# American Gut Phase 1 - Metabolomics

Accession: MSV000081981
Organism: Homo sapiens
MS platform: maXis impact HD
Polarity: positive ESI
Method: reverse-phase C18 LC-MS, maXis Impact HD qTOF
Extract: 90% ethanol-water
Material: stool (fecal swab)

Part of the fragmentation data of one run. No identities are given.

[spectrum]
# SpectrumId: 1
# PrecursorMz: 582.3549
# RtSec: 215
       m/z   Relative
   87.0456         15
   89.0593         77
  103.0377         30
  107.0689         11
  109.0611         12
  133.0860        100
  158.0991         15
  175.1018         11
  177.1134         81
  190.1269         13
  197.1368         11
  199.1283         36
  210.1201         13
  212.0827         11
  221.1355         14
  243.1518         30
  253.1193         11
  287.1977         14
  287.6885         16
  317.0446         12
  363.8695         11
  550.6916         12
  567.3159         20
  571.3475         17
  579.3353         18
  579.8520         25
  580.3544         34
  582.3574         36

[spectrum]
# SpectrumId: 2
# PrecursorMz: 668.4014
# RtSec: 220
       m/z   Relative
   80.0554         16
   87.0464         10
   89.0595         87
  111.0681         10
  131.0697         15
  133.0863        100
  146.0938          9
  164.1060          9
  177.1121         32
  199.1287          8
  221.1371         19
  230.1572          8
  243.1472         11
  252.1734         10
  283.1745          9
  309.1935         17
  421.2376          9
  656.9111         18
  657.4128         25
  657.9160         32
  658.4310         10
  659.3933         12
  659.8820          8
  663.8940          8
  665.4159         70
  665.9228         47
  666.4221         27
  668.3995         24

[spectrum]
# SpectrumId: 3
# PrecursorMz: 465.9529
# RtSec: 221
       m/z   Relative
   89.0582         64
   90.0628          9
  102.0674         18
  124.0792         11
  133.0867        100
  164.0979         11
  166.0912         22
  175.0944         13
  177.1116         68
  188.1037         22
  196.0885         13
  199.1261         14
  199.1455          9
  210.1182         12
  220.1353          9
  221.1353         22
  232.1324         23
  239.1188         11
  254.1453         12
  265.1700         17
  283.1979          9
  305.1561          8
  309.1869         14
  326.1474          9
  330.2211          9
  412.2834          9
  431.2957         10
  453.2871          8

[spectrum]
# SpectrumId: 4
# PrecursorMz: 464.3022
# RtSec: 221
       m/z   Relative
   89.0588         60
   89.0783         10
  102.0688         15
  131.0685         22
  133.0853        100
  134.0936         12
  142.0926         20
  143.0730         12
  144.0754         12
  146.0920         17
  155.1019         15
  166.0911         27
  177.1133         68
  199.1277         13
  221.0672         10
  221.1391         49
  233.0709         12
  254.1441         43
  261.1062         11
  272.8156         11
  281.0269         14
  296.1582         11
  341.1607         11
  397.2534         11
  412.2801         11
  415.2546         11
  462.2182         15
  462.2846         13

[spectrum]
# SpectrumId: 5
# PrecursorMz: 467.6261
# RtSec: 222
       m/z   Relative
   87.0426         19
   89.0594        100
   90.0631         10
   99.9918          7
  102.0667         25
  107.0729          9
  112.0272          7
  124.0809         33
  133.0852         88
  146.0879         11
  155.0976         21
  166.0893         16
  168.1082         11
  175.0918         10
  177.1132         82
  188.1077         16
  199.1268          9
  215.1260         36
  221.1407         12
  233.7836          7
  243.1168          8
  243.1577          7
  254.1430         11
  265.1665         11
  353.2095          8
  431.2979          9
  435.2685         13
  453.2652         11

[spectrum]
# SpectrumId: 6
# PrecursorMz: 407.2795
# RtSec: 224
       m/z   Relative
  133.1014          9
  143.0945          9
  149.1315          9
  187.1537         12
  191.1039         12
  197.1329         14
  199.1476         10
  213.1674         30
  223.1482         10
  231.1758         11
  243.1323          9
  295.2081         11
  325.2541         29
  335.2387         16
  336.2405         11
  343.2649         33
  344.2609         19
  346.9726          9
  353.2496         90
  354.2562         20
  355.2498          9
  369.0326         10
  369.2413         10
  371.2587         78
  372.2613         16
  389.2688        100
  390.2660         10
  407.2759         71

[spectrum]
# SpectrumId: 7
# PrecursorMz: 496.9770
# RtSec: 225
       m/z   Relative
   80.0552         16
   87.0432          8
   89.0596         98
   90.0637         12
  102.0682          9
  124.0782         10
  131.0700          8
  133.0859        100
  144.0786         20
  146.0951         12
  155.1007         28
  166.0945         16
  177.1126         49
  178.1180         13
  188.1031          6
  190.1263          9
  199.1258         35
  210.1153          7
  213.7869          9
  215.1286         22
  221.1394         24
  232.1306         17
  254.1429         12
  255.1241          7
  265.1662          7
  298.1655          8
  305.1584          6
  459.2910          9

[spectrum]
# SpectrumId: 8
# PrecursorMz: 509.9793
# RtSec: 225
       m/z   Relative
   80.0544         15
   89.0598         97
  102.0714         12
  117.0932         10
  124.0810         19
  133.0847        100
  144.0780         15
  155.1013         18
  166.0907         18
  177.1125         39
  188.1039         30
  199.1259         25
  210.1190         10
  215.1265         18
  219.1228         16
  221.1407         45
  233.0703          9
  241.8313         10
  243.1488         25
  265.1605         10
  266.1675         10
  286.1812         17
  309.1859         12
  327.2057         10
  387.2241         11
  469.2905         11
  481.2448         10
  497.2972         12

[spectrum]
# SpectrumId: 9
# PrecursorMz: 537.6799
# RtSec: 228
       m/z   Relative
   80.0542          9
   89.0599         83
   90.0631         11
  102.0665          9
  124.0792         10
  131.0675          8
  133.0861        100
  134.0882         16
  142.0934          9
  144.0785          7
  146.0950         12
  155.1013         23
  164.1068         11
  166.0910         24
  175.1024         10
  177.1111         45
  178.1156          6
  199.1237          9
  204.0904          6
  221.1384         25
  232.1322          8
  243.1510         11
  300.1959          6
  309.1330          6
  309.1857          7
  469.3073          7
  531.9868          8
  535.3062          7

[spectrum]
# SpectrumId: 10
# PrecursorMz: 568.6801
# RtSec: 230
       m/z   Relative
   80.0543         10
   89.0599         93
  102.0667          9
  124.0782          9
  133.0850        100
  166.0890         12
  177.1147         45
  188.1041         29
  199.1274         37
  221.1367         24
  232.1320         32
  243.1519         16
  254.1426         10
  265.1604         27
  267.1118         12
  274.1830         19
  276.1577         10
  295.6896         11
  300.1891         12
  327.2057          8
  463.2403          9
  555.6669         24
  561.3409         17
  561.6962         10
  563.0135         18
  563.3405         15
  564.6534         16
  564.9909          9

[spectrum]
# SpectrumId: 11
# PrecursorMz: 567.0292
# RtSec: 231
       m/z   Relative
   89.0590         69
  124.0795         10
  131.0679          9
  133.0862        100
  134.0932         10
  146.0993          6
  155.1010         10
  177.1122         57
  188.1046          7
  199.1208         13
  210.1163         14
  219.1177         12
  221.1383         34
  232.1265         17
  263.1538          8
  283.1796          7
  287.1822         15
  294.8495          7
  302.1747          9
  327.1982          9
  339.7149          9
  405.7775          6
  446.2305          7
  527.1916          7
  562.0209         16
  563.3754          8
  564.3066          7
  565.2532          7

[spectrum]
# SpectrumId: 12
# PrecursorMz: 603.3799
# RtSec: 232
       m/z   Relative
   87.0489          4
  133.0871         15
  135.1277          5
  144.0777          6
  168.1480          5
  177.1093          5
  192.0685          4
  204.2147          4
  205.0846          4
  215.1029         12
  215.1287        100
  216.1320         18
  217.1057          6
  241.1439          6
  255.0760          5
  259.1529         14
  277.0989          5
  303.1736         10
  347.2102          7
  371.2310          5
  521.9189          5
  542.0763          4
  567.3406         16
  569.3483          4
  585.3499         15
  585.6509          7
  586.3490          5
  601.2962          4

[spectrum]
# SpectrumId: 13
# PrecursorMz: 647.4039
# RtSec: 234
       m/z   Relative
   89.0608          9
  133.0836          6
  177.1112          7
  187.1487          5
  195.0955          5
  196.7716          6
  214.0678          5
  215.1285        100
  216.1449          9
  241.1442          9
  259.1555         14
  303.1851         10
  347.2111         10
  382.1342          5
  391.2287         10
  428.6840          5
  507.2601          5
  511.2156          5
  529.3409          6
  577.3062          7
  611.3358          5
  611.3746         17
  614.3856          5
  621.2870          6
  627.2265          5
  629.3862         17
  630.3836         10
  647.4012         36

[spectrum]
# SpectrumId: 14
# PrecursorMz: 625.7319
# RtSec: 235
       m/z   Relative
   89.0605          5
  133.0857          3
  177.1146          3
  185.9487          4
  243.9410          4
  245.9359          8
  246.9206          3
  247.9315          3
  267.9413          4
  269.9373          5
  274.9323          3
  287.9496          5
  289.9441          4
  290.9284          5
  309.9521          3
  329.9566          3
  331.9548          5
  393.9723          8
  413.9778          4
  455.9903          6
  475.9906          4
  477.9885          6
  540.0060         11
  541.0130          3
  558.0232          7
  622.0294        100
  623.0320         47
  624.0316          9

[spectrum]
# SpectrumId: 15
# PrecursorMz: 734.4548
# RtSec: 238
       m/z   Relative
   87.0431          6
   89.0615          5
  133.0841          9
  197.9546          4
  215.1269         56
  216.1303         10
  217.1361          7
  241.1375          7
  255.0906          5
  259.1556          9
  260.1607          6
  301.2231          4
  303.1761         12
  347.2007         10
  348.2099          6
  355.2065          4
  429.3131          4
  483.9830          6
  593.3008          4
  661.3740          4
  670.9122          5
  697.9395          4
  700.4191          5
  717.4348          8
  718.1650          4
  718.4120          5
  732.3539          6
  734.4486        100

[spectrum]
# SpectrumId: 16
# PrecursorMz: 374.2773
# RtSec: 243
       m/z   Relative
   95.0880          3
  101.0595          3
  119.0868          3
  121.0991          3
  133.1011          4
  145.0994          3
  147.1172          4
  159.1166          6
  169.1026          3
  198.1418          3
  199.1492          3
  207.1433          3
  209.1360          3
  211.1450          3
  213.1630          8
  221.1634          2
  227.1419          4
  227.1805          4
  245.1600          4
  253.1650          2
  259.1731          3
  261.1838          3
  301.2103          2
  319.2420          5
  337.2480          7
  355.2631        100
  356.2665         29
  374.2769          5

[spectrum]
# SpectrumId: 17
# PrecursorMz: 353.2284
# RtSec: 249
       m/z   Relative
   79.0230          9
   87.1008          7
  109.1039          7
  111.1030          5
  117.0669          6
  119.0845          9
  121.0651          6
  135.1188          7
  143.0962          6
  161.1377          7
  177.0911          5
  183.0882          7
  189.1653          7
  195.1226          5
  205.1192          5
  210.0921          7
  215.1445          6
  241.0766          6
  272.1229          5
  281.1534          7
  288.1551          6
  292.2395          7
  305.1249          5
  309.2452          5
  320.3496          7
  324.2368          5
  351.1794          5
  353.2274        100

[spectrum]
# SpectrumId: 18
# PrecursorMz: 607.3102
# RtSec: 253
       m/z   Relative
   80.0549          8
  101.0612          9
  132.1043          9
  133.0865         11
  148.0524          9
  148.0758         46
  149.0753         13
  164.0670          9
  166.0872         93
  167.0901         14
  168.1095         10
  199.1535         13
  273.1631         17
  274.1698          9
  285.1338          8
  291.1702        100
  292.1756         11
  301.1513         19
  302.1583         14
  357.1438         11
  358.1387         11
  462.2090         12
  480.2152         47
  482.2308         11
  587.2878         13
  603.2567          8
  605.3451         14
  607.3085         68

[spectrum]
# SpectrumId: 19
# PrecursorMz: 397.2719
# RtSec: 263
       m/z   Relative
   81.0663          7
   92.0568          7
  127.9941          8
  133.1032          7
  134.1018          8
  144.1377          8
  160.0846          7
  161.1014          9
  170.0605          7
  174.0735          9
  185.0188          7
  209.1680         12
  221.1202          9
  227.2032          6
  250.1327          7
  281.1905          7
  311.1541          9
  335.1454          8
  357.2468          6
  363.3033          9
  377.2900         18
  379.3224          7
  383.2029          9
  388.9591          7
  395.1728         32
  395.2493          7
  395.2995         12
  397.2692        100

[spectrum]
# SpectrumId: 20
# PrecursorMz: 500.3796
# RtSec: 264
       m/z   Relative
  115.0744         16
  117.0926         80
  133.0847         10
  135.1038         11
  144.0796         11
  151.0737         11
  174.1371         10
  175.1294         13
  176.1354         11
  179.0404         11
  186.1223         18
  189.0638         10
  215.1307         10
  253.1109         10
  257.2207         12
  271.1526         13
  291.1502         10
  291.2251         12
  292.2083         12
  349.2722         12
  372.7435         14
  426.1729         10
  481.2805         11
  483.3556        100
  484.3553         30
  495.7966         12
  498.2072         18
  500.3849         78

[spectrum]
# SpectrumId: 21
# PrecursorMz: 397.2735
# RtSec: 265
       m/z   Relative
  128.0692          5
  137.0573          6
  155.0847          5
  196.1413          8
  200.1649          8
  205.1059          4
  214.2198          6
  235.1293          5
  255.1683          6
  255.2088          5
  273.1828          4
  289.9462          4
  295.9680          5
  332.0293          5
  332.2681          5
  336.1411          5
  339.2243          6
  343.1914          5
  357.2805         12
  371.9681          4
  377.2741         10
  378.3787          5
  379.2910          6
  382.3073          5
  392.9883          5
  395.1673         18
  395.2921         27
  397.2684        100

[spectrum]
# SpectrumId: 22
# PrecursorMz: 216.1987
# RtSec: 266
       m/z   Relative
   93.0683          8
   94.0732          8
   95.0870         11
   99.0804          8
  121.1001          7
  128.0653          7
  156.1718         14
  159.0809          9
  170.1065          8
  172.9551         13
  174.1322          5
  174.1866        100
  202.0810         14
  216.1965         68

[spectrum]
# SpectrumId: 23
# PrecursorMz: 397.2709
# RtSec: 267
       m/z   Relative
  111.1343          4
  135.0791          3
  137.0203          3
  144.0954          4
  147.1230          3
  151.0621          4
  175.1144          8
  175.1502          7
  200.1676         14
  202.1682          4
  223.0720          4
  250.9492          4
  275.1993          3
  276.1264          4
  303.1842          3
  307.2139          3
  317.0044          4
  321.2339          4
  331.1967          7
  338.1636          5
  339.2636          6
  354.1451          4
  357.2773          5
  359.1888          7
  377.2849          4
  379.2922          6
  395.1589          8
  397.2745        100

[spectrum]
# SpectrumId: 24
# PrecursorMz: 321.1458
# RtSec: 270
       m/z   Relative
   86.0961          9
   93.0695          9
   95.0171         11
   95.0788          6
  123.0807          7
  133.0853         15
  138.0471         12
  151.1526          6
  163.0288          8
  167.0690          7
  181.1583          8
  184.1384          7
  186.1134          6
  186.1540         12
  199.1629         10
  205.1027          6
  233.0383          7
  237.0804          5
  241.1852         21
  247.1146         12
  267.1918          8
  277.1288         11
  319.1549          7
  319.1900          9
  319.2498          7
  321.1486        100

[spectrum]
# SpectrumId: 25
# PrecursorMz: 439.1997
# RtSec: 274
       m/z   Relative
   91.0479          6
  109.0682          7
  119.0929          6
  132.0713          7
  139.1158         11
  159.1175         10
  177.1284          8
  200.0478          7
  203.0461          7
  209.1199          6
  213.1602          7
  215.1402          6
  224.1575          6
  243.1724          6
  249.1442          7
  251.1863          6
  281.1439          8
  292.9906          6
  319.1494         10
  359.1699          7
  367.2304          6
  417.1740          7
  423.3036          8
  424.1738          6
  430.7070          7
  437.1733          6
  437.3148          9
  439.1979        100

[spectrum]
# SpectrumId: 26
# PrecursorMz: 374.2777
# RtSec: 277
       m/z   Relative
  119.0856          4
  131.0849          4
  133.1024          3
  135.1169          3
  145.1008          4
  159.1172          6
  161.1317          6
  183.1175          4
  185.1336          3
  197.1311          4
  199.1495          8
  213.1649          6
  225.1631          3
  227.1806          4
  237.1479          3
  239.1792          8
  245.1543          9
  254.2033          6
  255.2084          3
  259.1669          3
  273.1848          3
  299.1892          3
  337.2556          6
  355.2632        100
  356.2670         31
  357.2730          3
  372.2609          3
  374.2766         10

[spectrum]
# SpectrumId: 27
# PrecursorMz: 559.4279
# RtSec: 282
       m/z   Relative
  117.0910         62
  120.0923          9
  150.1262          9
  160.1187          8
  170.0368          9
  171.0476         10
  175.1336        100
  176.1405         10
  195.1236          9
  232.1077         11
  233.1735         46
  240.1892         11
  291.2142         15
  299.1323          9
  348.6596         12
  349.2771         10
  350.2648         13
  367.2620          9
  407.3017         10
  468.7385          9
  469.1655          9
  489.8116          9
  494.1137          8
  541.3957         84
  542.1369          8
  542.3920         33
  557.3020         22
  559.4321         61

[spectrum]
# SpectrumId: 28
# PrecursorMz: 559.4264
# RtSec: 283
       m/z   Relative
   89.0509         12
  101.0954         10
  117.0915         56
  118.1038          9
  121.0662         13
  175.1306         56
  211.9600          9
  215.1564         10
  233.1754         42
  234.1803         14
  245.7982         11
  287.1194         10
  309.2323         30
  313.2602         12
  323.1473         11
  349.2630         14
  352.2185         11
  425.3070         15
  449.2576         14
  452.9942         10
  457.2683         10
  495.2518         12
  541.3921        100
  542.4042         22
  543.3738         10
  556.9429         12
  557.2961         43
  559.4235         66

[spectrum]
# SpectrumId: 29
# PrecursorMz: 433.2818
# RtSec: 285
       m/z   Relative
   84.0895          7
   97.0650          6
   97.0950          6
  111.0618          7
  121.1011         10
  136.0379          6
  137.0465        100
  139.0519         20
  149.0957          9
  159.1147         15
  161.1314          6
  165.0976          6
  177.1308         11
  177.1581          8
  192.0779          8
  211.1469          7
  213.1617         12
  214.1198          7
  234.1896         20
  357.2745          6
  413.2407          9
  413.3040          8
  415.2643         14
  417.3348         13
  430.2673          6
  431.2435         14
  431.2903         11
  433.2827         96

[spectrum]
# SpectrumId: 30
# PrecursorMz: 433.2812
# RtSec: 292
       m/z   Relative
  136.0641          4
  137.0462         41
  138.0462          3
  139.1141          2
  415.2721         17
  416.2740          6
  431.1904          2
  431.2617        100
  431.3190          2
  433.2825         37

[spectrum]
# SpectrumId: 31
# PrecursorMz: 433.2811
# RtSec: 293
       m/z   Relative
  136.0627          2
  137.0458         18
  413.3043          2
  415.2719          7
  431.2617        100
  433.2793         20

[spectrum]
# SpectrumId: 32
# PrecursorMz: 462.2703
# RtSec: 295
       m/z   Relative
   83.0485          8
  105.0707         21
  111.0784         11
  119.0834         18
  131.0896         11
  147.1186        100
  148.1217         20
  159.1190          9
  165.1014         11
  187.1508         45
  205.1612         63
  206.1652         13
  265.1841         35
  266.1840         17
  283.1925         14
  304.2289          9
  325.2024         45
  327.1933         13
  385.2249         41
  386.2182          9
  387.2019         44
  387.2418         12
  388.2143         12
  391.1394         12
  400.1337         10
  409.1565         10
  410.1896         15
  427.2205         11

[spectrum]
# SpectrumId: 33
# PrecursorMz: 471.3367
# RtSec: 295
       m/z   Relative
   89.0599          3
  133.0871          4
  171.1387        100
  172.1416         11
  453.3065         15
  454.3107          5
  471.3347          3

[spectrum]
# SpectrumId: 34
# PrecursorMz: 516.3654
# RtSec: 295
       m/z   Relative
   89.0601          3
  133.0867          4
  171.1385        100
  172.1416          9
  177.1114          2
  497.3330         17
  498.3385          3
  514.3597         23

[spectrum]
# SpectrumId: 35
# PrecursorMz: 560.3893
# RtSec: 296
       m/z   Relative
   89.0593          6
  133.0863          5
  171.1385        100
  172.1419          9
  177.1135          2
  541.3591         16
  542.3611          5
  558.3849         33
  560.3882          2

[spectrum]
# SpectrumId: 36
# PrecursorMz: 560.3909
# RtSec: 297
       m/z   Relative
   89.0603          4
  133.0862          7
  171.1387        100
  172.1420         12
  177.1141          3
  541.3593         25
  542.3600          7
  558.3850         62
  560.3893          3

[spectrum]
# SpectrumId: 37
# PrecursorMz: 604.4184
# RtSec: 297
       m/z   Relative
   89.0604          7
  133.0873          5
  171.1384        100
  172.1429         12
  585.3845         16
  586.3912          4
  602.4120         46
  604.4195          4

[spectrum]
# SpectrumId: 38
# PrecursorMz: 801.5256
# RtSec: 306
       m/z   Relative
  372.2644          3
  373.2749          3
  374.2759          2
  389.2645          2
  391.2820          5
  392.2860          3
  407.2972          2
  408.3123          2
  411.2513        100
  412.2542         30
  413.2657         35
  414.2705         11
  429.2622          2
  799.5135          6
  801.5201          5

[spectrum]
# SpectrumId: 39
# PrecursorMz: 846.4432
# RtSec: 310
       m/z   Relative
  119.0866         54
  128.1087          7
  135.0820         23
  136.0601          6
  136.0838          8
  189.1630          7
  197.0341          6
  269.1468          7
  281.1397         18
  288.0727         10
  295.1161          9
  305.2239          7
  351.1360          6
  360.1940          6
  415.2112        100
  415.3452          7
  416.2165         26
  425.2312         11
  432.2386         18
  433.2496         14
  437.1911         33
  437.4046          7
  438.2023         10
  537.3222          7
  792.2584          9
  843.3620          7
  843.9406          7
  844.3799          6

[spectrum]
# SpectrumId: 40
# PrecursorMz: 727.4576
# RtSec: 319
       m/z   Relative
   90.0651          5
  163.0412          7
  207.1226          6
  229.1988          6
  302.2159          5
  323.2573         10
  324.2509          6
  335.1631          7
  337.2383          8
  339.2527         22
  357.2745          7
  358.2862         15
  411.3206          6
  415.2816        100
  416.2400          6
  416.2858         30
  417.2921          7
  433.2914         28
  485.2416          7
  534.8782          6
  647.3934          5
  665.3113         13
  666.3077          6
  686.3206          5
  702.3397          7
  703.3002         12
  724.3177          6
  725.3334         23

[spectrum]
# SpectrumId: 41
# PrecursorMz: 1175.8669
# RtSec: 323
       m/z   Relative
  195.1409          2
  215.1809          3
  337.2554          2
  339.2709          6
  355.2635          7
  357.2796        100
  358.2829         26
  359.2848          4
  373.2766         10
  374.2772          3
  375.2915         12
  376.2923          3
  783.5782         18
  784.5785          8
  785.5910         29
  786.5946         14
  787.5983          3

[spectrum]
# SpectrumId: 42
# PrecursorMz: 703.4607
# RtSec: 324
       m/z   Relative
  135.1185          3
  147.1169          6
  149.1331          4
  161.1341          5
  167.1069          3
  189.1658          4
  199.1493          3
  211.1513          3
  213.1650          4
  215.1819          6
  225.1666          5
  227.1463          3
  229.1576          3
  231.1789          3
  241.1594          3
  247.1706          5
  275.1991          3
  319.2426          5
  337.2535         33
  338.2568          8
  339.2678          5
  355.2628        100
  356.2684         24
  357.2787         76
  358.2838         18
  373.2732         74
  374.2774         29
  375.2854         11

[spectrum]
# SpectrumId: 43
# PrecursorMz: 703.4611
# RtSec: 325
       m/z   Relative
  133.0989          4
  135.1178          5
  159.1169          4
  161.1357          3
  175.1505          6
  201.1636          4
  202.1638          4
  213.1638          9
  215.1768          5
  221.1528          4
  225.1663          6
  227.1796          6
  241.1571          5
  247.1724          4
  261.1874          3
  275.1972          4
  285.2204          4
  319.2430          8
  337.2538         39
  338.2555         11
  339.2704          4
  355.2640        100
  356.2668         24
  357.2786         88
  358.2842         19
  373.2751         95
  374.2786         26
  375.2871          5

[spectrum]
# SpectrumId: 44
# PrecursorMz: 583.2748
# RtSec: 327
       m/z   Relative
  133.1009          5
  135.1333          4
  145.1040          5
  146.0608          6
  146.1034          5
  147.1188          6
  157.1036          6
  159.1126          5
  192.0605         12
  193.0731          5
  197.1211          5
  201.1654          7
  247.1714          7
  339.2516          5
  342.2220          5
  344.1978          8
  355.2652         16
  403.2079         15
  404.2144          5
  461.2448          6
  463.2270         10
  464.2520          5
  521.2819         11
  523.2491         25
  524.2415          6
  563.2151          5
  581.2960         24
  583.2691        100

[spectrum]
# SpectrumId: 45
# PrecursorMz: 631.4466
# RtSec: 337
       m/z   Relative
   89.0605          5
  133.0860          6
  177.1132          3
  199.1700        100
  200.1747         11
  613.4155         16
  614.4196          5
  631.4453         25

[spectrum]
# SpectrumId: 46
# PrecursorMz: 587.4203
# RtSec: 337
       m/z   Relative
   89.0601          5
  133.0862          5
  199.1701        100
  200.1727         11
  569.3876         15
  570.3920          4
  584.2711          3
  587.4190         12

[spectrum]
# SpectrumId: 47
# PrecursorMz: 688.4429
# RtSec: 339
       m/z   Relative
   89.0615         20
  133.0863         11
  134.0896          5
  143.1324          5
  187.1450          6
  187.9921          6
  195.0840          4
  199.1719         67
  200.1711         14
  326.2780          7
  344.2257          8
  345.2220          5
  349.1829         12
  350.1846          8
  363.1707          5
  438.7243          5
  451.1953          6
  557.5491          5
  615.2800          5
  635.3832          6
  646.0657          6
  661.0358          5
  671.4265         10
  680.0814          5
  685.3505          6
  686.2838          5
  686.4015          8
  688.4473        100

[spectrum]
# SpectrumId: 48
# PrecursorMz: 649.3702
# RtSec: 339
       m/z   Relative
   91.0546         64
  109.9891         58
  117.0715         49
  157.1028         94
  169.1187         48
  185.1035         56
  192.1885         39
  199.1864         39
  200.1749        100
  227.1830         45
  227.2015         52
  263.8868         43
  317.0789         44
  327.2081         59
  344.2281         44
  345.1730         41
  347.2248         56
  420.2087         44
  486.2634         43
  527.2836         60
  553.3932         41
  572.3088         64
  573.3077         44
  585.3283         42
  586.3326         51
  587.3169         68
  591.3760         75
  622.8596         42

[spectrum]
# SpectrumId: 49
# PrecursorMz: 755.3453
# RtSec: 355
       m/z   Relative
  121.1033          9
  141.0697          5
  145.1059          6
  169.1031          5
  184.1217          5
  203.1411          4
  253.1965         16
  254.2006         13
  313.2184          8
  374.2479          3
  395.2248          4
  453.2714          3
  455.2398          5
  513.2923          7
  515.2609          8
  515.3181          4
  573.3228          4
  575.2898          4
  631.2898          3
  635.3023         15
  636.3090          5
  673.3604          4
  693.3433          7
  695.3187         34
  696.3290         14
  753.3669         32
  753.5066         13
  755.3461        100

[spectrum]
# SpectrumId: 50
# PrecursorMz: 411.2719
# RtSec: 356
       m/z   Relative
   97.0246         62
  102.0637         82
  103.0373         82
  121.1032         62
  133.0337         56
  147.1152         80
  158.0917         58
  167.1438         73
  188.0408         56
  211.0954         64
  223.1492         76
  228.2110         64
  235.0879         64
  235.1255        100
  253.1280         60
  255.1139         56
  265.8974         62
  296.2582         64
  298.1876         60
  305.2209         73
  341.8593         58
  378.2786         76
  379.1623         73
  390.1762         64
  393.1611         67
  393.2778         76
  394.2661         96
  409.2557         93

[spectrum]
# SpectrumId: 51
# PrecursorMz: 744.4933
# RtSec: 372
       m/z   Relative
   87.0442          2
   89.0602         10
  133.0863         17
  177.1124          6
  227.2017        100
  228.2047         15
  247.2061          5
  291.2334          4
  729.4975          6
  735.9830          2
  736.4889          2
  744.4940         18
